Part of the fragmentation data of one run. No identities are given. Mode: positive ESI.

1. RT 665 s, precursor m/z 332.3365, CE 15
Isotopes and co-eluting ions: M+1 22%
{"mass_to_charge": [58.0639,85.1019,91.0549,91.0907,92.0555,92.0597,132.0787,240.2730,241.2753,243.0067,270.1323,278.3066,299.0585,332.3370],
 "relInt": [132,91,2271,72,126,135,132,5820,1138,87,93,68,97,10000]}

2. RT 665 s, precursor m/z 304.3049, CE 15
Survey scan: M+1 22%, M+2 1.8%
{"mass_to_charge": [91.0555,92.0572,112.0747,135.1184,148.0963,151.1007,160.1134,202.8903,212.2401,213.2431,219.1076,250.9703,250.9893,259.7795,267.0023,289.1388,304.3065],
 "relInt": [3313,147,206,216,285,275,364,354,4927,147,285,138,187,285,423,187,10000]}

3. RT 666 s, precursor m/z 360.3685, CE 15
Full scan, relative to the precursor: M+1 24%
{"mass_to_charge": [91.0547,150.0816,155.0848,193.8927,207.1747,210.0931,211.1102,215.1411,236.2583,244.2314,256.2625,267.3049,268.3032,269.3091,271.1249,272.2640,280.2296,285.9459,310.7335,316.9875,324.9925,328.9653,345.2029,360.3686],
 "relInt": [2219,204,141,190,134,106,183,197,120,282,218,211,4041,493,148,260,781,113,141,331,113,113,113,10000]}

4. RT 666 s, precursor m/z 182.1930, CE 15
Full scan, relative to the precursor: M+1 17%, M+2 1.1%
{"mass_to_charge": [69.0436,83.0880,100.1121,138.0921,140.1227,165.1019,182.1912],
 "relInt": [2463,6230,7969,2754,2898,3188,10000]}

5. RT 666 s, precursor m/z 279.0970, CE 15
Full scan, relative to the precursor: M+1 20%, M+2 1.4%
{"mass_to_charge": [119.0878,125.1521,129.0701,130.0707,133.0207,149.0915,153.0684,154.0797,171.0311,171.0379,172.0815,173.0542,173.0584,183.0392,184.0348,189.0749,191.0062,201.0492,201.1416,202.0464,202.0535,219.0594,247.1529,262.2220,265.1517,279.0974],
 "relInt": [1644,971,1065,857,579,671,949,347,403,502,1042,605,367,2966,394,370,417,8257,417,682,2559,440,463,324,579,10000]}

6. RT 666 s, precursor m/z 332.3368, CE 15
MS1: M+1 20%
{"mass_to_charge": [56.0352,58.0672,91.0550,92.0563,92.0598,148.1145,154.1221,154.8430,171.0703,181.7908,190.8294,197.2119,198.8772,199.0979,235.2057,238.1354,240.2726,241.2666,241.2785,242.2786,256.7129,271.3084,272.3429,294.1521,297.8373,308.2709,312.8654,315.9370,330.1010,332.3366],
 "relInt": [68,107,2148,160,108,51,63,92,63,64,106,105,91,64,92,82,5044,88,684,56,54,59,75,96,54,98,84,61,54,10000]}

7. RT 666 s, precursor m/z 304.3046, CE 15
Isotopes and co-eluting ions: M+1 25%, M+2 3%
{"mass_to_charge": [58.0653,91.0550,92.0601,95.0838,145.0662,145.0989,161.1091,175.0922,176.1493,199.0998,212.2387,213.2408,213.2453,215.0630,219.1060,219.1174,236.8166,250.9851,258.7706,261.2372,261.8718,271.9663,279.2389,289.7813,296.6806,304.3046],
 "relInt": [257,3936,298,215,193,182,193,257,1169,204,3577,818,770,193,150,204,440,215,590,718,150,290,901,215,1844,10000]}

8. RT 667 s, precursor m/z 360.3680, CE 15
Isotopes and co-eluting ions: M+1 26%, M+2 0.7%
{"mass_to_charge": [91.0553,92.0579,105.8715,109.1004,115.0535,119.0858,122.0504,123.0818,132.9223,171.9540,184.2056,188.1013,191.0827,196.0809,219.0661,231.8633,236.7916,248.2027,261.1766,268.3041,268.7759,269.3058,269.3158,270.3058,306.2556,325.2426,337.9251,342.0244,343.0220,345.2941,348.2393,360.3690],
 "relInt": [1218,114,85,86,152,121,121,101,71,283,197,76,379,131,76,192,86,232,197,2898,76,790,104,81,101,101,399,96,111,136,111,10000]}

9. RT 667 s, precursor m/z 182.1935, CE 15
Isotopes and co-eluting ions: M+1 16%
{"mass_to_charge": [81.5118,99.3753,105.7704,131.4393,165.1062,166.0481,182.1919],
 "relInt": [1261,1681,1848,1261,2773,1428,10000]}

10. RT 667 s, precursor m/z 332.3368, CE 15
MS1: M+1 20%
{"mass_to_charge": [58.0657,91.0550,92.0566,92.0596,96.0897,111.0930,183.1978,212.0969,214.2579,240.2722,241.2760,242.2750,242.2814,258.1511,265.0001,278.2755,332.3376],
 "relInt": [56,1917,114,345,51,63,88,55,128,4373,923,68,91,55,51,53,10000]}

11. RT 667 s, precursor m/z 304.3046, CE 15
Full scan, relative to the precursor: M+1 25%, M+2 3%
{"mass_to_charge": [58.0640,58.0672,91.0559,92.0566,133.0978,147.1200,156.0574,212.2415,213.2378,213.2446,230.1726,286.1873,304.3036],
 "relInt": [220,751,2510,165,211,540,623,3950,110,496,174,137,10000]}

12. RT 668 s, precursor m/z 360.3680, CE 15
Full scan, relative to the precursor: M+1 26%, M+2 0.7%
{"mass_to_charge": [91.0558,123.1168,136.1146,171.1174,180.9094,225.1897,239.1567,254.2541,268.3053,268.8151,269.3069,270.2458,272.2601,278.8665,287.9038,349.1855,349.2138,360.3691],
 "relInt": [1443,228,95,120,197,120,165,171,3787,177,1815,101,203,222,146,114,146,10000]}

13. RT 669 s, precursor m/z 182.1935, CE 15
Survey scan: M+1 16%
{"mass_to_charge": [70.0641,71.0606,111.0668,113.0709,125.1668,136.0889,138.1288,167.1571,182.1963],
 "relInt": [2703,3911,3918,2433,5269,4189,4324,3918,10000]}

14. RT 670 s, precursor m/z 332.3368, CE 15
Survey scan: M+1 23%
{"mass_to_charge": [55.9954,58.0656,59.0739,91.0550,92.0590,105.8782,134.0978,139.0806,157.8851,161.8854,165.8848,168.0555,187.0457,191.9620,197.1505,215.8811,236.8296,240.2724,240.7768,241.2764,242.2792,245.9872,251.3143,274.1096,281.7691,302.3495,308.3011,312.7687,318.2202,332.3363],
 "relInt": [176,78,67,2445,58,63,58,67,82,189,74,107,53,56,174,116,82,5244,71,970,158,102,71,65,54,71,65,91,67,10000]}

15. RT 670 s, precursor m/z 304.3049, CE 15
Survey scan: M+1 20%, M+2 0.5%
{"mass_to_charge": [91.0545,138.0781,144.0904,163.0956,172.1737,187.0607,187.0903,192.9838,204.1156,207.1254,212.2401,213.2463,232.2321,250.9788,255.0115,267.1303,275.0834,277.0597,288.1014,288.1422,301.0120,304.3033],
 "relInt": [3904,241,277,181,542,301,289,409,229,193,4341,988,374,494,241,349,265,325,241,530,253,10000]}

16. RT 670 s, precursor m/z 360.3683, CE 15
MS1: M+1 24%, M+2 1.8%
{"mass_to_charge": [65.0401,91.0554,92.0580,121.0994,163.1086,207.1151,209.0775,218.1233,256.2241,256.2766,268.3046,268.7369,269.2316,269.3062,274.1534,291.1367,296.1283,296.8471,322.9803,328.9709,349.8272,358.4125,360.3689],
 "relInt": [191,2255,138,133,284,180,87,99,157,139,1787,174,191,864,145,191,93,81,238,110,93,128,10000]}

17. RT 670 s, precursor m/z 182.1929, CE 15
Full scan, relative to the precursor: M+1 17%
{"mass_to_charge": [81.0696,139.1141,140.1844,144.0808,182.1933],
 "relInt": [6177,5884,4412,8530,10000]}

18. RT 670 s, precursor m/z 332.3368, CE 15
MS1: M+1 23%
{"mass_to_charge": [91.0549,92.0573,94.0673,122.0617,157.0900,165.2060,196.8882,236.0320,239.1273,240.2727,240.7734,241.2759,256.9096,267.7732,303.1140,332.3379],
 "relInt": [1825,104,82,55,68,60,70,65,55,5000,67,739,60,89,55,10000]}

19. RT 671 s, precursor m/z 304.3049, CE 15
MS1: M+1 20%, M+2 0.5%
{"mass_to_charge": [91.0548,91.1021,150.1291,172.0796,205.1445,209.0889,212.2400,213.2445,214.2527,217.0798,220.1668,222.9431,248.9884,267.0057,268.9829,278.1908,288.2402,290.1973,304.3050],
 "relInt": [2634,421,251,122,203,195,3225,462,130,227,211,122,227,446,268,162,130,235,10000]}

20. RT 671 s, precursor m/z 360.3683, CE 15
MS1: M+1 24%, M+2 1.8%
{"mass_to_charge": [91.0552,121.0733,134.0966,141.1626,223.1590,240.2332,254.0625,268.2322,268.3042,268.3098,269.3065,270.3135,294.1046,298.9200,300.6707,313.0789,326.9953,343.0225,347.9633,353.4252,360.3695],
 "relInt": [517,169,121,197,105,145,87,174,2991,938,209,267,105,87,134,87,93,128,87,128,10000]}

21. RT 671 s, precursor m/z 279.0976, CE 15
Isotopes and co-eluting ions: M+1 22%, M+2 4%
{"mass_to_charge": [71.0606,125.0729,133.0210,133.0250,139.0548,142.9444,147.0410,154.0814,157.0411,171.0446,172.0413,173.0507,173.0557,174.0539,174.0998,183.0355,195.0876,201.0490,202.0523,205.0576,209.0367,232.8045,241.1358,244.9159,248.9902,250.1589,250.9871,264.1295,279.0969],
 "relInt": [465,214,224,304,201,226,214,691,276,452,176,451,718,201,188,983,302,10000,1595,201,176,302,188,276,226,276,188,226,3889]}

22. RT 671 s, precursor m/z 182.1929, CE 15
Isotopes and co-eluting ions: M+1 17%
{"mass_to_charge": [69.0456,83.0882,138.1317,141.1042,182.1931],
 "relInt": [4504,2966,2197,1758,10000]}

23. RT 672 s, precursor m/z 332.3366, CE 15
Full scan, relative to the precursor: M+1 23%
{"mass_to_charge": [58.0658,59.9887,67.0457,91.0549,92.0585,205.1289,240.1542,240.2730,240.7598,241.2747,256.9692,259.3190,280.8705,284.9404,305.0354,332.3368],
 "relInt": [205,92,60,1102,156,54,51,3687,82,680,57,76,96,53,82,10000]}

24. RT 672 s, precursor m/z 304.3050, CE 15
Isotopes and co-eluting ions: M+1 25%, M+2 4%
{"mass_to_charge": [72.0107,91.0553,112.0745,120.9817,123.0726,212.2398,212.2444,213.2386,213.2457,214.1856,266.9557,269.9010,273.1726,275.1307,286.2901,288.2382,304.3055],
 "relInt": [246,1638,192,485,213,2561,1749,425,445,442,259,712,259,410,722,194,10000]}

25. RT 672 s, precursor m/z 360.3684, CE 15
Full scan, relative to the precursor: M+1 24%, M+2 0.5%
{"mass_to_charge": [58.0646,65.0379,71.0494,73.9423,73.9722,91.0552,92.1118,136.1161,147.0791,147.8468,167.9875,194.8861,214.0925,226.1909,226.2205,229.1623,234.1922,252.1957,268.3024,268.8570,268.8692,269.3033,269.3103,270.2244,270.3080,270.3157,271.2542,272.2669,276.7572,279.0892,294.3671,301.7779,304.8477,313.1149,318.9237,360.3675],
 "relInt": [165,155,223,330,262,1396,204,223,310,281,339,281,262,136,320,145,194,223,5977,155,320,1161,497,281,153,251,223,145,145,320,155,136,194,272,184,10000]}

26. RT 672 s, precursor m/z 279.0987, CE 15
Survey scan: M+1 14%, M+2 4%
{"mass_to_charge": [77.0393,95.0028,105.9539,111.1011,128.0614,139.0542,154.0836,166.0646,171.0365,171.0435,173.0561,176.8810,180.9080,183.0390,201.0504,202.0530,205.0186,224.0888,248.9919,262.2202,279.0960],
 "relInt": [484,378,394,515,273,574,378,348,623,270,1377,318,621,363,10000,1151,333,212,545,318,4070]}

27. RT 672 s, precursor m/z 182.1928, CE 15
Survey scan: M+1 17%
{"mass_to_charge": [128.0644,149.0783,182.1924],
 "relInt": [4600,10000,4199]}

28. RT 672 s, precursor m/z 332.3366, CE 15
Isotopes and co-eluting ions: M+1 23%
{"mass_to_charge": [58.0643,91.0549,92.0575,103.9608,173.0965,197.8682,214.2360,240.2722,240.7972,241.2759,243.1192,243.9740,258.2818,279.8491,290.2162,303.1279,310.9417,332.3365],
 "relInt": [78,1908,247,60,63,186,63,4717,52,555,63,64,67,70,50,88,105,10000]}

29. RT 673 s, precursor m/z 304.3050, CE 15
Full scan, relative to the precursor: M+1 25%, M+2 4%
{"mass_to_charge": [91.0551,92.0582,140.0702,207.1422,212.2397,213.2405,213.2453,230.2223,233.9280,250.8162,257.1382,262.2209,275.0247,289.1596,297.0071,304.3050],
 "relInt": [2915,508,286,625,7104,709,1509,338,429,273,378,195,260,286,273,10000]}

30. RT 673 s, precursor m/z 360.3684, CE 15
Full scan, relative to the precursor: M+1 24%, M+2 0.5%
{"mass_to_charge": [58.0656,65.0383,91.0553,92.0584,109.0639,153.1306,202.1238,208.1411,228.2565,240.2429,253.1015,268.3046,268.8490,269.3082,270.2493,272.1209,290.1598,290.9869,292.1081,313.1076,325.9980,326.9893,327.9682,342.0285,342.2647,343.7203,352.9347,360.3679],
 "relInt": [133,120,1051,193,152,193,247,173,120,120,207,5273,474,941,133,93,107,93,253,287,93,93,240,120,127,140,207,10000]}

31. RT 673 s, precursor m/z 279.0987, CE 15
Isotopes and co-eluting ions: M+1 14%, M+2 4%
{"mass_to_charge": [128.0662,135.0929,146.0656,152.0635,171.0380,173.0573,182.9108,183.0396,198.0508,199.0369,201.0496,202.0520,202.9984,209.1736,237.1644,247.1313,252.1255,265.0222,279.0990],
 "relInt": [427,1084,1236,434,889,1453,737,629,520,911,10000,2732,369,434,325,303,781,1171,9980]}

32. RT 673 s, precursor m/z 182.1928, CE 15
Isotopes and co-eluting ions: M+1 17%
{"mass_to_charge": [72.1384,80.0512,95.5173,182.1909],
 "relInt": [6729,2546,3455,10000]}

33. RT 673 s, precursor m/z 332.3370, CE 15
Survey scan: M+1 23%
{"mass_to_charge": [54.9346,58.0656,91.0551,92.0582,93.0640,99.1178,100.9796,123.1482,139.1143,154.1508,165.8374,176.7996,177.0676,183.0963,208.0820,226.2219,233.1198,240.2718,241.2759,242.2861,271.2256,293.2655,298.2666,309.2627,332.3365],
 "relInt": [60,99,1913,236,118,108,85,76,65,78,83,79,76,106,60,64,113,5493,1261,217,81,72,90,189,10000]}

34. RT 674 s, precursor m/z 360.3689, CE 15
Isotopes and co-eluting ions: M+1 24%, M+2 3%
{"mass_to_charge": [79.0578,79.9672,91.0552,202.8906,215.1816,234.1891,247.2280,248.1683,268.3033,268.8661,269.3046,270.3117,278.6907,290.8014,297.7218,308.2022,320.1741,322.8075,327.9682,344.2651,345.1889,360.3687],
 "relInt": [160,80,1475,234,189,280,400,86,3450,211,1063,400,109,109,166,97,143,109,103,263,131,10000]}

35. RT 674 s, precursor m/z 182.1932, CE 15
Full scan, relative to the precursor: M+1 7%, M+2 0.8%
{"mass_to_charge": [70.0643,82.9973,168.1547,182.1923],
 "relInt": [2778,9258,3333,10000]}

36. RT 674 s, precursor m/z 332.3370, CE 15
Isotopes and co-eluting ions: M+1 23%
{"mass_to_charge": [58.0659,65.0401,91.0553,92.0566,92.0596,106.8792,138.1305,178.0957,212.1339,240.2721,241.2757,242.2054,273.1707,283.0518,332.3375],
 "relInt": [217,90,1694,112,133,85,77,51,70,4399,1025,51,68,60,10000]}

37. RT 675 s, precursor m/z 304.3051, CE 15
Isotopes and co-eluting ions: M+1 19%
{"mass_to_charge": [81.0704,91.0551,93.1307,184.8403,204.1786,207.0013,212.2401,213.2409,213.2502,237.2744,248.9934,260.1743,261.1871,261.2303,261.3044,302.1121,304.3059],
 "relInt": [249,3396,238,340,215,227,5708,957,239,204,294,283,272,238,181,204,10000]}

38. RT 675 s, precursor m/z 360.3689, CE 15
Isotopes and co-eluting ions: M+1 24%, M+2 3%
{"mass_to_charge": [91.0550,92.0580,110.0615,127.1121,136.1077,137.1193,148.0915,200.1114,217.1406,225.1402,232.0303,254.2564,255.2958,268.3040,268.7548,269.3082,270.2492,270.3140,279.1988,280.8972,290.2487,298.1422,300.2129,309.9904,320.1661,320.3040,329.6902,336.2908,360.3693],
 "relInt": [1763,988,343,131,424,122,653,261,171,245,188,147,180,7114,478,2081,188,367,180,155,139,163,196,155,245,131,261,114,10000]}

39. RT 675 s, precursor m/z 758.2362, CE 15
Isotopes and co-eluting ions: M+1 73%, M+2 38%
{"mass_to_charge": [73.0472,147.0681,148.0669,149.0461,207.0362,221.0852,222.0922,235.2080,239.0959,265.0268,266.9557,267.0045,267.2305,268.0006,281.0565,282.0619,283.0558,283.0673,326.9729,341.0222,342.0203,355.0750,356.0808,357.0687,400.9933,404.9816,415.0416,429.0908,429.1024,430.1024,431.0967,494.7088,503.1062,503.1224,611.5231,758.2312],
 "relInt": [695,2539,697,343,1107,1332,374,489,318,469,352,910,369,1013,10000,477,556,335,884,2266,318,1047,320,383,592,360,1064,472,728,944,541,343,637,1559,343,712]}

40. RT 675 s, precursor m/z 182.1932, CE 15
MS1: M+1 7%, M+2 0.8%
{"mass_to_charge": [67.0882,100.1128,137.1091],
 "relInt": [8462,10000,8076]}

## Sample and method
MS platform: Waters SYNAPT G2-S
